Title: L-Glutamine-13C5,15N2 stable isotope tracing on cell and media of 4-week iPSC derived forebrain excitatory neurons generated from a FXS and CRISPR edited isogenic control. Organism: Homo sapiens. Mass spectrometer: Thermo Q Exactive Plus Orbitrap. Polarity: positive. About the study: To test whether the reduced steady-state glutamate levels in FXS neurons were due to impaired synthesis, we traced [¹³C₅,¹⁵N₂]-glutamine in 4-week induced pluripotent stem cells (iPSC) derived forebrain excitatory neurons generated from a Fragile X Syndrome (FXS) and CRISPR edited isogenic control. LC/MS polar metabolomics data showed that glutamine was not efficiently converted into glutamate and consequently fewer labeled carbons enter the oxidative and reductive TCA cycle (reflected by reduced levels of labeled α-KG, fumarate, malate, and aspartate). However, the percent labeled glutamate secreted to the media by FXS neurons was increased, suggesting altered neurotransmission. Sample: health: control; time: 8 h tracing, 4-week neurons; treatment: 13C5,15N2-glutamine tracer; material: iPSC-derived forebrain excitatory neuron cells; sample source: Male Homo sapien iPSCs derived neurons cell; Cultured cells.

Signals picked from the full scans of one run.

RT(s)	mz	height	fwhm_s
6	212.105	3.6e4	15
6	209.190	3.5e4	16
6	847.292	3.2e4	12
6	214.180	2.7e4	6
9	278.211	3.8e4	10
10	146.980	2.8e5	121
12	101.035	3.0e4	38
12	280.263	2.9e4	17
13	212.128	2.8e4	10
13	175.087	2.7e4	9
13	204.102	2.7e4	13
15	120.102	3.6e4	20
15	184.097	3.3e4	16
15	159.149	3.2e4	20
15	231.134	3.0e4	23
15	119.061	2.4e4	15
15	300.202	2.3e4	12
16	285.334	3.7e4	52
16	81.070	3.3e4	19
16	196.097	3.0e4	12
18	130.155	1.5e5	28
18	470.143	7.6e4	20
18	130.168	6.1e4	23
18	197.092	4.0e4	35
18	452.394	3.6e4	23
18	165.113	3.5e4	31
18	215.103	3.4e4	55
18	186.185	2.8e4	10
19	132.066	3.0e4	10
23	196.133	3.3e4	13
23	159.100	3.1e4	10
25	278.211	3.1e4	29
25	215.139	3.0e4	13
26	100.113	5.8e5	10
26	130.154	1.5e5	34
26	286.238	3.0e4	9
28	130.163	1.5e5	28
28	212.105	3.8e4	25
28	130.173	3.0e4	12
29	167.107	2.9e4	15
29	130.207	2.8e4	19
31	130.112	2.9e4	12
31	173.117	2.8e4	9
32	876.799	4.3e4	22
32	265.155	2.7e4	15
34	176.092	4.3e4	82
34	205.086	3.5e4	28
34	214.144	3.3e4	12
34	196.108	2.9e4	19
35	273.167	4.4e4	22
35	111.044	3.7e4	86
35	124.112	3.1e4	26
36	130.169	5.3e4	23
36	222.149	4.3e4	38
36	192.077	3.7e4	45
36	210.149	3.4e4	41
36	215.139	3.4e4	28
36	207.124	3.2e4	16
36	95.024	2.7e4	15
38	270.315	4.3e4	77
38	150.103	3.8e4	20
38	108.056	3.5e4	15
38	137.059	3.2e4	22
38	149.107	3.0e4	15
38	134.118	3.0e4	23
38	154.072	2.6e4	28
39	213.233	7.1e4	31
39	232.181	3.9e4	19
39	233.078	3.8e4	92
39	221.074	3.7e4	89
39	181.108	3.4e4	31
39	186.149	3.2e4	9
39	272.258	3.2e4	25
39	106.066	3.0e4	15
39	115.076	2.7e4	29
39	296.258	2.7e4	20
39	150.027	2.5e4	12
41	337.296	6.6e4	28
41	209.190	4.1e4	22
41	172.112	4.0e4	32
41	207.018	3.8e4	39
41	175.087	3.4e4	17
41	107.086	3.1e4	10
41	277.180	3.1e4	15
41	180.077	2.7e4	15
42	850.783	4.4e4	77
42	87.045	4.2e4	42
42	176.107	3.4e4	12
42	171.076	3.0e4	10
42	482.405	2.7e4	15
44	102.067	3.8e4	29
44	306.072	3.4e4	61
44	256.263	3.3e4	31
44	286.238	3.2e4	15
44	155.093	2.7e4	23
45	277.062	3.9e4	32
45	400.887	3.1e4	31
47	322.910	3.5e4	15
47	232.118	3.4e4	20
47	132.066	3.3e4	23
47	175.144	2.9e4	15
48	470.144	6.4e4	17
48	206.154	5.0e4	64
48	551.631	4.8e4	58
48	196.108	3.7e4	48
48	217.105	3.5e4	17
48	161.071	3.5e4	28
48	146.060	3.4e4	82
48	96.064	3.4e4	25
48	424.363	3.1e4	35
48	392.287	3.1e4	22
48	161.107	2.5e4	16
50	87.100	4.0e4	69
50	182.081	3.1e4	35
50	285.124	3.1e4	16
50	244.933	3.0e4	12
50	239.212	2.9e4	32
50	165.077	2.6e4	7
50	161.082	2.6e4	9
51	188.092	3.5e4	42
51	196.097	3.2e4	20
53	134.097	3.0e4	19
53	211.144	2.9e4	9
53	144.113	2.7e4	10
53	181.134	2.5e4	12
53	125.060	2.5e4	9
54	253.191	3.6e4	54
54	212.128	3.4e4	18
54	136.048	2.5e4	12
55	206.067	4.6e4	92
55	224.165	3.6e4	32
57	209.190	3.4e4	19
58	171.077	2.6e4	26
58	232.181	2.4e4	13
60	167.107	3.3e4	19
60	196.133	2.6e4	18
61	105.045	1.1e5	10
66	286.238	3.5e4	47
66	95.024	2.3e4	9
67	211.144	3.2e4	15
67	241.180	3.0e4	25
67	165.114	2.5e4	9
69	214.144	2.7e4	23
70	172.112	4.1e4	9
70	846.290	3.4e4	45
70	273.167	3.3e4	13
72	199.217	2.0e5	26
72	238.199	1.6e5	63
72	180.113	4.9e4	28
72	217.105	4.1e4	31
72	214.253	3.9e4	35
72	210.149	3.1e4	20
72	184.097	2.6e4	13
72	198.185	2.6e4	22
73	336.311	3.3e4	31
73	245.150	2.9e4	20
73	278.211	2.8e4	13
74	193.097	3.5e4	51
74	132.066	3.2e4	16
74	207.124	2.7e4	22
76	144.982	6.5e5	125
76	200.220	4.6e4	18
76	319.284	3.5e4	32
76	124.112	3.1e4	25
76	252.159	2.5e4	9
77	339.312	1.7e5	64
77	291.243	3.2e4	35
77	197.092	3.1e4	16
77	215.139	3.1e4	16
77	181.134	3.0e4	20
77	154.061	2.8e4	12
77	127.062	2.6e4	19
77	73.085	2.5e4	19
79	125.060	3.5e4	12
79	115.076	3.3e4	31
79	232.040	3.1e4	13
79	203.184	3.1e4	13
80	182.190	1.1e5	51
80	123.117	3.6e4	51
80	209.190	3.4e4	34
80	222.149	3.0e4	29
80	773.273	2.8e4	9
82	105.034	4.1e4	63
83	306.072	2.8e4	15
83	314.269	2.5e4	15
85	176.107	3.1e4	35
85	283.165	2.8e4	13
86	174.113	6.0e4	25
86	239.128	5.1e4	90
86	142.061	3.3e4	22
86	285.124	3.0e4	18
86	151.112	2.9e4	34
86	150.027	2.8e4	26
86	204.102	2.7e4	12
86	130.106	2.4e4	10
88	876.798	3.9e4	23
88	195.088	3.6e4	58
88	340.315	3.5e4	45
88	245.150	2.6e4	7
88	175.087	2.5e4	12
89	272.258	3.8e4	34
89	135.067	3.5e4	16
89	212.128	3.4e4	10
89	207.124	3.4e4	7
89	101.035	3.2e4	48
89	162.091	3.2e4	37
89	172.181	3.2e4	25
89	149.107	3.1e4	20
89	164.071	3.0e4	7
89	227.139	2.9e4	16
89	392.287	2.8e4	12
89	196.097	2.7e4	7
90	97.065	2.9e4	18
90	279.101	2.6e4	10
92	214.099	4.3e4	72
92	280.162	3.5e4	35
93	131.061	3.7e4	19
93	198.185	3.6e4	23
93	188.107	3.3e4	15
93	107.086	3.0e4	16
93	119.061	2.3e4	15
95	332.279	3.4e4	15
95	171.077	3.3e4	22
95	95.024	2.9e4	15
95	124.112	2.9e4	13
95	73.085	2.5e4	16
95	96.056	2.4e4	12
96	261.110	3.8e4	31
96	170.129	3.7e4	35
96	214.217	3.5e4	31
96	194.129	3.4e4	16
96	108.056	3.1e4	48
96	155.093	3.0e4	16
96	213.094	2.7e4	7
98	194.154	3.8e4	29
98	129.055	3.7e4	80
98	180.113	3.6e4	22
98	132.066	3.3e4	29
98	196.133	3.3e4	13
98	244.191	2.8e4	9
99	181.108	4.6e4	36
99	470.143	3.4e4	16
99	312.362	3.3e4	13
99	254.175	3.2e4	13
99	186.944	2.3e4	20
101	211.181	2.2e5	74
101	237.164	4.4e4	38
101	209.165	3.7e4	19
102	222.099	3.7e4	28
102	256.263	3.6e4	38
102	175.119	3.3e4	22
104	244.933	3.5e4	10
104	103.132	3.0e4	16
104	209.154	2.8e4	7
105	208.133	5.0e4	48
105	102.067	4.5e4	45
105	139.098	4.3e4	36
105	116.090	4.3e4	82
105	265.155	3.5e4	39
105	122.060	3.4e4	54
105	211.144	3.2e4	26
105	212.106	3.1e4	53
107	185.201	1.2e5	31
107	173.165	4.2e4	77
107	236.073	4.0e4	72
107	876.799	3.6e4	13
107	89.060	3.5e4	76
107	212.176	3.3e4	7
107	154.134	3.1e4	7
107	222.149	3.1e4	18
107	184.097	3.0e4	13
108	165.077	4.4e4	29
108	297.242	3.6e4	25
108	146.060	3.5e4	19
108	551.632	3.3e4	12
108	322.910	3.1e4	28
109	149.096	4.2e4	41
109	105.034	3.8e4	12
109	228.146	3.5e4	31
109	215.139	3.4e4	16
109	87.045	3.2e4	13
109	215.103	2.8e4	15
109	141.077	2.8e4	15
111	212.085	3.4e4	13
111	133.064	3.4e4	61
114	164.093	4.6e4	50
115	686.180	7.0e5	9
115	612.163	5.3e5	9
115	998.289	3.2e5	12
115	86.248	1.4e5	9
115	538.145	9.9e4	10
115	667.176	8.7e4	6
115	539.145	7.9e4	9
115	86.359	7.3e4	7
115	78.134	6.8e4	7
115	94.583	6.7e4	7
115	102.696	6.0e4	9
115	74.098	5.6e4	20
117	463.131	7.3e5	10
117	355.070	6.1e5	12
117	760.198	5.0e5	10
117	322.078	4.4e5	14
117	480.157	4.4e5	9
117	519.139	3.7e5	13
117	613.163	3.5e5	9
117	834.217	3.4e5	12
117	248.059	3.4e5	14
117	114.074	3.3e5	16
117	614.160	2.5e5	10
117	308.025	2.5e5	10
117	429.089	2.0e5	12
117	466.175	1.8e5	10
117	299.062	1.7e5	12
117	382.044	1.5e5	10
117	224.063	1.5e5	10
117	225.060	1.4e5	9
117	264.090	1.1e5	9
117	299.079	9.8e4	10
117	225.043	7.8e4	13
117	593.159	7.1e4	10
117	324.074	6.9e4	12
117	143.154	5.0e4	12
118	297.082	7.1e5	12
118	190.071	3.6e5	12
118	281.050	2.1e5	14
118	298.082	1.2e5	13
118	268.978	9.2e4	7
118	241.074	6.5e4	6
120	908.237	1.7e5	12
120	149.045	1.5e5	12
120	474.233	9.4e4	12
120	323.077	8.0e4	9
121	416.228	4.0e5	10
121	421.317	3.4e5	10
121	91.054	3.1e5	7
121	449.349	2.1e5	12
121	909.238	1.6e5	14
121	837.218	1.5e5	14
121	503.108	1.3e5	9
121	188.092	1.2e5	16
123	113.060	8.1e5	10
123	458.234	3.4e5	10
123	318.191	1.9e5	12
123	910.237	1.5e5	16
123	96.794	1.2e5	9
123	491.154	1.1e5	9
124	118.065	7.7e5	9
124	508.180	7.0e5	10
124	369.169	6.2e5	10
124	281.102	5.7e5	10
124	474.249	3.9e5	10
124	147.065	3.2e5	10
124	409.162	2.7e5	9
124	536.209	2.4e5	10
124	412.180	2.4e5	9
124	446.217	2.3e5	9
124	429.206	2.3e5	9
124	486.285	2.1e5	9
124	162.091	1.5e5	10
124	99.044	1.3e5	17
124	418.186	1.3e5	9
124	249.112	1.2e5	9
124	144.081	9.4e4	10
124	103.055	9.3e4	6
124	302.196	8.8e4	14
124	236.164	8.2e4	20
125	91.055	4.4e5	6
125	460.269	4.0e5	10
125	445.233	3.6e5	10
125	425.136	3.5e5	10
125	119.050	2.1e5	12
125	507.184	2.0e5	10
125	76.022	1.4e5	30
125	247.154	1.3e5	7
125	135.117	1.2e5	20
125	209.154	1.1e5	25
125	241.144	1.0e5	17
125	239.128	9.9e4	20
125	149.082	9.6e4	55
125	416.373	9.5e4	19
125	87.045	9.4e4	10
125	94.238	7.7e4	6
127	316.212	4.8e5	10
127	255.159	4.8e5	10
127	109.102	3.1e5	29
127	405.088	2.9e5	7
127	492.125	2.7e5	9
127	300.217	2.1e5	7
127	401.159	2.1e5	10
127	183.078	1.9e5	14
127	195.138	1.8e5	14
127	129.055	1.7e5	12
127	91.782	1.4e5	7
127	125.096	1.1e5	25
127	181.122	1.1e5	14
127	129.066	1.1e5	63
127	93.070	1.0e5	12
127	320.207	9.9e4	13
127	111.044	9.8e4	12
127	244.154	9.4e4	6
